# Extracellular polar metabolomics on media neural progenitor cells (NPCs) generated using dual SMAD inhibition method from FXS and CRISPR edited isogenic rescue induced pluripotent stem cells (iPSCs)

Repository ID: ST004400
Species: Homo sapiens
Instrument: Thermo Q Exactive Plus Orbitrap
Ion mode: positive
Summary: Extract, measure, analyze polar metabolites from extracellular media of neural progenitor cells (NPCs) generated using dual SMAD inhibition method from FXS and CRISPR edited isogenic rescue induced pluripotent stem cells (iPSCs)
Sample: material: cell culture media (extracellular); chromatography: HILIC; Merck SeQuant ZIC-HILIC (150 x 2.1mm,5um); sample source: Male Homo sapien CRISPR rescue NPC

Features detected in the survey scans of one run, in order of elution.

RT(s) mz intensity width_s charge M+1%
491 126.022 3.1e5 16 - -
491 253.165 3.0e5 11 - -
491 461.183 2.8e5 14 - -
491 385.174 2.3e5 18 - -
491 293.145 2.1e5 7 - -
491 247.128 1.9e5 13 - -
491 250.176 1.9e5 28 - -
491 226.049 1.7e5 33 - -
491 329.074 1.7e5 11 - -
491 186.076 1.6e5 34 - -
491 226.118 1.6e5 18 - -
491 193.133 1.3e5 18 - -
493 140.070 4.3e5 23 - -
493 277.165 3.9e5 8 - -
493 191.186 3.5e5 64 - -
493 664.115 3.3e5 11 - -
493 265.165 2.5e5 13 - -
493 97.178 1.1e5 10 - -
493 312.212 1.0e5 14 - -
494 173.092 4.2e5 20 - -
494 313.186 4.1e5 10 - -
494 85.042 3.7e5 13 - -
494 337.096 3.4e5 18 - -
494 210.072 3.2e5 18 - -
494 95.013 3.0e5 14 - -
494 94.065 2.5e5 16 - -
494 82.066 2.5e5 17 - -
494 85.052 2.3e5 11 - -
494 81.034 2.3e5 14 - -
494 167.154 1.8e5 50 - -
494 315.127 1.5e5 21 - -
494 118.090 1.4e5 41 - -
496 274.092 3.9e5 13 - -
496 323.171 3.9e5 10 - -
496 339.166 3.6e5 10 - -
496 129.055 3.4e5 11 - -
496 264.191 3.2e5 104 - -
496 201.123 3.1e5 14 - -
496 112.076 3.1e5 16 - -
496 256.081 2.8e5 36 - -
496 238.071 2.7e5 37 - -
496 83.050 2.6e5 27 - -
496 358.164 2.6e5 17 - -
496 199.107 2.5e5 31 - -
496 279.181 2.4e5 13 - -
496 266.149 2.2e5 21 - -
496 254.113 2.2e5 13 - -
496 132.149 2.2e5 133 - -
496 134.064 2.0e5 14 - -
496 209.092 1.7e5 59 - -
496 321.155 1.5e5 14 - -
496 84.070 1.3e5 14 - -
496 338.170 1.1e5 18 - -
496 208.133 1.0e5 13 - -
497 196.144 3.8e5 17 - -
497 146.092 3.3e5 10 - -
497 123.092 2.7e5 54 - -
497 220.144 2.3e5 16 - -
497 257.113 2.3e5 23 - -
497 160.181 1.9e5 18 - -
497 340.152 1.9e5 16 - -
497 290.084 1.7e5 18 - -
497 133.076 1.5e5 47 - -
497 124.041 1.4e5 18 - -
497 221.128 1.4e5 23 - -
497 144.102 1.4e5 90 - -
497 278.149 1.2e5 14 - -
499 130.086 3.0e5 57 - -
499 223.165 2.6e5 50 - -
499 222.181 2.2e5 33 - -
499 219.112 1.8e5 41 - -
499 225.144 1.8e5 33 - -
499 154.086 1.7e5 10 - -
499 222.123 1.7e5 49 - -
499 135.091 1.7e5 21 - -
499 213.087 1.4e5 17 - -
500 225.053 4.2e5 21 - -
500 116.034 2.7e5 14 - -
500 118.134 1.7e5 31 - -
500 126.074 1.3e5 86 - -
500 198.079 1.1e5 43 - -
500 89.071 9.9e4 17 - -
500 359.091 9.9e4 11 - -
500 339.373 9.3e4 43 - -
501 239.102 4.0e5 10 - -
501 181.097 3.6e5 46 - -
501 294.202 3.2e5 83 - -
501 527.139 2.6e5 13 - -
501 533.156 2.4e5 10 - -
501 222.076 1.9e5 17 - -
501 145.049 1.6e5 10 - -
501 254.102 1.4e5 19 - -
501 189.160 1.3e5 46 - -
501 142.050 1.2e5 19 - -
501 325.112 1.1e5 13 - -
501 234.123 1.1e5 47 - -
503 210.123 3.4e5 40 - -
503 360.149 3.4e5 16 - -
503 237.123 2.2e5 26 - -
503 127.039 1.9e5 21 - -
503 168.113 1.8e5 44 - -
503 511.161 1.4e5 10 - -
503 253.118 1.0e5 14 - -
503 301.099 9.5e4 7 - -
503 343.200 7.4e4 10 - -
504 155.042 3.0e5 20 - -
504 156.113 2.5e5 50 - -
504 142.134 2.3e5 84 - -
504 295.113 2.1e5 11 - -
504 119.118 1.8e5 95 - -
504 175.119 1.4e5 33 - -
504 184.144 9.5e4 75 - -
506 317.095 1.6e5 11 - -
506 236.091 1.2e5 16 - -
506 134.117 1.0e5 75 - -
507 178.133 3.5e5 43 - -
507 178.058 2.3e5 19 - -
507 175.086 2.2e5 52 - -
507 177.025 2.2e5 13 - -
507 163.086 2.0e5 46 - -
507 179.081 1.6e5 24 - -
507 214.155 1.6e5 37 - -
507 204.113 1.4e5 27 - -
507 120.044 1.3e5 11 - -
507 183.076 1.3e5 23 - -
507 241.118 1.3e5 13 - -
507 165.113 1.1e5 98 - -
507 236.103 9.7e4 30 - -
507 235.107 9.4e4 39 - -
507 103.123 9.2e4 73 - -
507 225.123 8.5e4 10 - -
507 238.107 8.0e4 11 - -
507 194.081 7.7e4 24 - -
507 210.112 7.7e4 9 - -
507 262.191 7.5e4 9 - -
508 167.081 2.6e5 70 - -
508 195.076 2.4e5 36 - -
508 208.108 1.2e5 43 - -
508 161.071 1.0e5 47 - -
508 145.076 8.2e4 39 - -
508 201.159 7.1e4 10 - -
510 203.223 1.2e5 26 - -
510 87.044 9.7e4 23 - -
511 133.133 7.1e4 11 - -
511 127.058 6.8e4 16 - -
513 290.066 9.0e4 6 - -
514 150.014 2.5e5 14 - -
514 252.191 1.0e5 46 - -
514 218.092 8.5e4 19 - -
514 185.128 7.5e4 96 - -
514 198.076 7.4e4 30 - -
516 180.062 1.1e5 16 - -
516 138.066 9.0e4 13 - -
516 203.114 8.3e4 7 - -
516 249.144 7.8e4 102 - -
516 297.054 7.3e4 13 - -
516 338.181 5.0e4 9 - -
517 76.040 3.5e5 13 - -
517 183.080 1.9e5 17 - -
517 219.076 1.7e5 36 - -
517 118.082 1.4e5 30 - -
517 200.058 9.6e4 17 - -
517 168.149 9.2e4 83 - -
517 164.070 7.3e4 37 - -
517 339.264 6.9e4 11 - -
517 204.087 6.1e4 23 - -
519 98.072 1.7e5 90 - -
519 316.189 1.7e5 16 - -
519 161.165 1.4e5 76 - -
519 291.050 1.4e5 11 - -
519 228.134 1.3e5 44 - -
519 190.071 1.2e5 19 - -
519 215.139 1.1e5 36 - -
519 174.102 1.1e5 82 - -
519 184.027 1.1e5 11 - -
519 231.181 9.9e4 96 - -
519 181.133 9.9e4 56 - -
519 142.106 9.5e4 62 - -
519 237.196 9.4e4 30 - -
519 192.138 8.9e4 14 - -
519 292.186 8.4e4 34 - -
519 142.086 7.9e4 86 - -
519 232.040 7.9e4 49 - -
519 246.181 6.8e4 7 - -
520 179.118 4.3e5 63 - -
520 275.072 2.2e5 10 - -
520 333.060 2.1e5 10 - -
520 317.082 2.1e5 10 - -
520 91.055 1.8e5 56 - -
520 226.037 1.7e5 13 - -
520 339.064 1.7e5 9 - -
520 154.097 1.7e5 54 - -
520 355.042 1.2e5 7 - -
520 182.165 1.1e5 92 - -
520 170.042 1.1e5 6 - -
520 188.139 9.7e4 21 - -
520 212.118 9.6e4 95 - -
520 343.200 8.9e4 7 - -
520 150.102 8.8e4 95 - -
520 119.084 8.7e4 85 - -
